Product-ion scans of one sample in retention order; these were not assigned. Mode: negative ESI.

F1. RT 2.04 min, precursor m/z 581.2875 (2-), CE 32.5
mass	91.564	91.570	99.055	128.034	143.045	146.045	152.995	153.066	160.007	177.031	179.045	210.088	254.078	272.089	279.234	280.237	281.239	283.264	284.267	288.066	306.077	419.257	437.267	507.320	572.070	769.461	770.471	875.081
Int.	90	54	64	330	502	53	491	41	208	51	150	131	221	184	51	90	51	999	113	44	326	255	129	76	42	193	83	49

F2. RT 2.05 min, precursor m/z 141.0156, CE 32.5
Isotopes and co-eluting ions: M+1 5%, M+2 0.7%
mass	59.012
Int.	999

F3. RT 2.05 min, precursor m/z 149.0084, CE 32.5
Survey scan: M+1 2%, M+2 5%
mass	101.085	149.009
Int.	86	999

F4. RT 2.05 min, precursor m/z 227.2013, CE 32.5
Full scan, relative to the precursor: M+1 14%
mass	127.348	227.201
Int.	15	999

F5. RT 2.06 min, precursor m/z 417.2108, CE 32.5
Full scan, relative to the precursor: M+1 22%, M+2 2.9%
mass	59.012	159.208	248.919	289.054	290.061	373.313	392.336	417.211
Int.	278	40	40	139	46	52	34	999

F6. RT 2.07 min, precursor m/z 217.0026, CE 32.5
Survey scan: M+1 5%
mass	59.012	91.565	174.992	217.003
Int.	999	146	431	280

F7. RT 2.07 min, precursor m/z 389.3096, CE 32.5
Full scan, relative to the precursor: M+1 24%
mass	59.012
Int.	999

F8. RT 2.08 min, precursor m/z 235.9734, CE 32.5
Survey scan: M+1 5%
mass	59.012	132.047	191.983
Int.	999	42	58

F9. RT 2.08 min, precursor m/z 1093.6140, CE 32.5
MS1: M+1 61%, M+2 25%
mass	78.957	86.023	99.055	125.034	127.050	128.034	143.045	146.044	153.065	160.006	166.984	167.082	171.101	177.033	179.045	210.087	254.077	255.233	272.088	286.106	288.066	291.196	306.076	309.207	320.092	772.513	1034.537	1093.620
Int.	122	48	95	41	115	445	539	52	43	234	43	50	56	74	159	174	206	275	248	42	101	99	999	145	72	279	138	59

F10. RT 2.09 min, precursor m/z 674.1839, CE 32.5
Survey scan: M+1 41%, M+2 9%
mass	76.032	85.937	226.845	276.019	370.198	511.160	602.161
Int.	185	225	198	247	206	574	999

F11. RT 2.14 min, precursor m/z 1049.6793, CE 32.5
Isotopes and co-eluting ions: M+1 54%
mass	224.069	255.233	480.309
Int.	95	999	585

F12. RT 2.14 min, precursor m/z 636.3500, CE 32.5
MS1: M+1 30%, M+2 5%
mass	59.012	69.033	113.023	122.985	141.016	145.049	152.995	255.230	283.264
Int.	999	163	214	42	917	124	46	44	228

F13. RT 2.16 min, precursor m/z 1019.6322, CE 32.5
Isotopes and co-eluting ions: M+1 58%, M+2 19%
mass	78.957	152.995	437.267	524.299
Int.	218	999	567	141

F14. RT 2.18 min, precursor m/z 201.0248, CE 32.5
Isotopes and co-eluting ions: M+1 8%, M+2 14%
mass	59.012	157.034	201.025
Int.	999	72	189

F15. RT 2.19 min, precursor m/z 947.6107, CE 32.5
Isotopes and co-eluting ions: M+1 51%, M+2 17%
mass	196.037	255.233	320.259	452.278	653.055
Int.	91	999	41	347	46

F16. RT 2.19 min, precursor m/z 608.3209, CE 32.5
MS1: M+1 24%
mass	50.010	78.957	91.943	101.023	107.124	152.995	281.247	283.264	384.852	419.256	437.267	444.516
Int.	56	261	68	149	65	822	143	999	91	165	175	82

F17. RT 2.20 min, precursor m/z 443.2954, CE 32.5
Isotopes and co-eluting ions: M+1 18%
mass	60.986	69.033	74.023	83.049	113.023	113.070	119.116	365.318	409.307
Int.	279	886	659	571	999	754	342	516	980

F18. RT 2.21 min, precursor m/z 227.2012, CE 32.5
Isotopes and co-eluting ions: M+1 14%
mass	180.900	227.201
Int.	22	999

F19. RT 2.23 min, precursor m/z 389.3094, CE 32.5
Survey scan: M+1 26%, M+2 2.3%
mass	59.012
Int.	999

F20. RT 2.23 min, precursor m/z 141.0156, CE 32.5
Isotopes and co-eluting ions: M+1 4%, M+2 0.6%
mass	59.012
Int.	999

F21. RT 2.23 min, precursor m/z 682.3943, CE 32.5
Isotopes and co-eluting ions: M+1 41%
mass	59.012	64.024	72.983	78.957	83.111	96.968	143.070	145.086	152.995	283.264	367.387	551.195
Int.	95	89	88	381	90	108	372	206	787	999	118	120

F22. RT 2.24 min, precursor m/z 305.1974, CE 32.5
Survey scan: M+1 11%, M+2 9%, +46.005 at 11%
mass	59.012	141.016	219.087	289.166	305.197
Int.	149	84	999	554	953

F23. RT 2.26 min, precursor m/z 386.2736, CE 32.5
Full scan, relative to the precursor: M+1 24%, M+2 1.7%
mass	51.246	53.728	57.337	71.617	91.568	92.516	176.392
Int.	168	144	210	163	999	170	194

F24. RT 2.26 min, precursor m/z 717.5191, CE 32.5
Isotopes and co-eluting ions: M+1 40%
mass	78.957	87.969	111.843	122.983	168.042	227.869	307.848	315.204	394.773	470.746	583.969	717.519
Int.	999	62	56	109	684	62	61	65	61	66	74	394

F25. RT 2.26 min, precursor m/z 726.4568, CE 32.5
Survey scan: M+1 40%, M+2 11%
mass	59.012	78.957	115.111	138.949	143.070	157.086	171.102	255.233	338.736	620.390	646.964
Int.	95	88	44	43	60	999	93	419	46	49	48

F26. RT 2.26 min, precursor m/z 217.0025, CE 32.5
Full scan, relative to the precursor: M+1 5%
mass	59.012	174.992	217.002
Int.	999	314	221

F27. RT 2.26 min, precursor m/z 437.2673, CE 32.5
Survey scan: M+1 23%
mass	59.012	78.957	152.995	283.265	437.268
Int.	58	316	999	43	43

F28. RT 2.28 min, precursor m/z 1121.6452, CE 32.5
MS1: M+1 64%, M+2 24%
mass	78.957	86.004	99.055	106.083	127.050	128.034	139.094	140.161	143.045	160.006	167.045	179.045	210.088	254.078	272.089	283.264	288.066	291.197	306.077	309.207	320.092	463.413	800.545	814.529	1062.572
Int.	145	74	107	67	124	703	72	71	755	309	89	226	272	385	388	410	107	145	999	162	180	84	317	106	158

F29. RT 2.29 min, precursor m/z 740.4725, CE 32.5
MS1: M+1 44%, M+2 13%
mass	59.012	171.102	185.118	255.233	634.408
Int.	134	999	128	393	54

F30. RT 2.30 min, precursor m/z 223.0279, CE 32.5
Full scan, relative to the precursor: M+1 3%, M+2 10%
mass	59.012	74.989	149.009	206.996	223.028
Int.	40	38	17	21	999

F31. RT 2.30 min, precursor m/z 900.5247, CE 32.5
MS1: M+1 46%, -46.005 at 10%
mass	78.958	111.137	118.145	120.049	140.138	152.995	178.840	281.249	283.264	324.975	419.256	437.268	813.491	898.916
Int.	691	63	67	61	79	635	63	116	999	66	166	105	295	75

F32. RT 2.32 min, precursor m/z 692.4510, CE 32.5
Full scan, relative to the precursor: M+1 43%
mass	78.958	87.933	122.838	125.096	152.995	168.043	201.113	283.264	448.232	559.236	658.973	692.442
Int.	67	41	43	974	159	56	770	999	57	59	51	57

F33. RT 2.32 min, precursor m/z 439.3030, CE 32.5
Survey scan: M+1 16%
mass	78.958	83.049	134.985	140.010	197.155	215.165	439.300
Int.	940	127	127	529	107	379	999

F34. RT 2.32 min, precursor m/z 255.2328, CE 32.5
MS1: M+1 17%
mass	255.190	255.233	255.288
Int.	10	999	6

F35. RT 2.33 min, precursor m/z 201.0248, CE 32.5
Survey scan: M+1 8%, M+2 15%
mass	59.012	87.007	157.034	201.025
Int.	999	41	95	247

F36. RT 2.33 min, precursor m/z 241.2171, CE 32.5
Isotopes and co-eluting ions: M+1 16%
mass	59.012	71.927	90.029	105.124	197.938	225.025	241.217
Int.	16	16	19	18	19	129	999

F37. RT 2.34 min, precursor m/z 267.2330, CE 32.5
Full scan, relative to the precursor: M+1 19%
mass	91.565	98.097	197.992	267.233
Int.	29	9	10	999

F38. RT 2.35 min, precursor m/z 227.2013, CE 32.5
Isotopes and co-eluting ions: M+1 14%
mass	109.088	149.113	227.201
Int.	25	22	999

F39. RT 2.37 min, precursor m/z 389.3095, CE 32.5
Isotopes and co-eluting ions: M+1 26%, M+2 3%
mass	59.012
Int.	999

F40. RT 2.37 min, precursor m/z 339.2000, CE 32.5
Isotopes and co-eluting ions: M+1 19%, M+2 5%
mass	64.000	183.011	267.704	339.200
Int.	12	91	16	999

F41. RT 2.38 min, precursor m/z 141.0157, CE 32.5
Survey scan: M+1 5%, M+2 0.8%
mass	59.012
Int.	999

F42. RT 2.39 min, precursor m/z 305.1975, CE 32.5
mass	59.012	141.015	163.079	219.087	265.109	289.166	305.197
Int.	228	67	75	999	48	535	950

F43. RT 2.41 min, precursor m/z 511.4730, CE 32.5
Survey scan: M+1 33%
mass	255.233
Int.	999

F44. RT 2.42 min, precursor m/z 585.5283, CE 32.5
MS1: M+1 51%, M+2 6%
mass	255.233
Int.	999

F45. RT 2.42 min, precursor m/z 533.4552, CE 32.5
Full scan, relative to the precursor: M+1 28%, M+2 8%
mass	255.233	533.456
Int.	999	86

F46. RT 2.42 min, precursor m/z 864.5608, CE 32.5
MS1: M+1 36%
mass	63.896	78.958	125.095	131.897	137.096	152.994	168.042	171.102	223.134	255.233	327.217	341.233	368.041	440.506	790.525
Int.	55	176	81	63	77	87	82	139	107	999	764	149	69	94	321

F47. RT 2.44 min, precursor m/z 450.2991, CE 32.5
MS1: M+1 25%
mass	78.957	99.996	129.100	140.010	148.985	152.994	196.037	253.255	300.760	414.288	450.301
Int.	999	122	136	750	120	194	852	611	128	155	991

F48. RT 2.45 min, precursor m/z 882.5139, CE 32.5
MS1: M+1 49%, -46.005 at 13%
mass	78.957	140.153	152.995	210.978	255.232	283.265	394.907	419.258	437.266	795.478
Int.	473	75	675	68	111	999	63	209	97	177

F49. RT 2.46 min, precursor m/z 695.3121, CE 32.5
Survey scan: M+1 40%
mass	59.012	695.313
Int.	999	92

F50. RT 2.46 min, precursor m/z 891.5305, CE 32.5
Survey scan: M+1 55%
mass	78.957	152.994	255.233	281.250	891.528
Int.	87	47	999	43	51

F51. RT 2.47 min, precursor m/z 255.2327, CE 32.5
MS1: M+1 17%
mass	255.233	255.288
Int.	999	6

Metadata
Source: Homo sapiens
Acquired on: Thermo Q Exactive Orbitrap
Preparation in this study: 10 uL whole blood extracted with 90 uL cold methanol, vortexed, centrifuged. Reversed-phase C18 (Kinetex), Q Exactive Orbitrap, positive and negative modes, full MS 125-1500 m/z, top 10 data-dependent MS2.
Run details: extract: methanol; clinical group: healthy control; material: whole blood; method: reversed-phase C18, negative mode; disease state: Healthy control
Title: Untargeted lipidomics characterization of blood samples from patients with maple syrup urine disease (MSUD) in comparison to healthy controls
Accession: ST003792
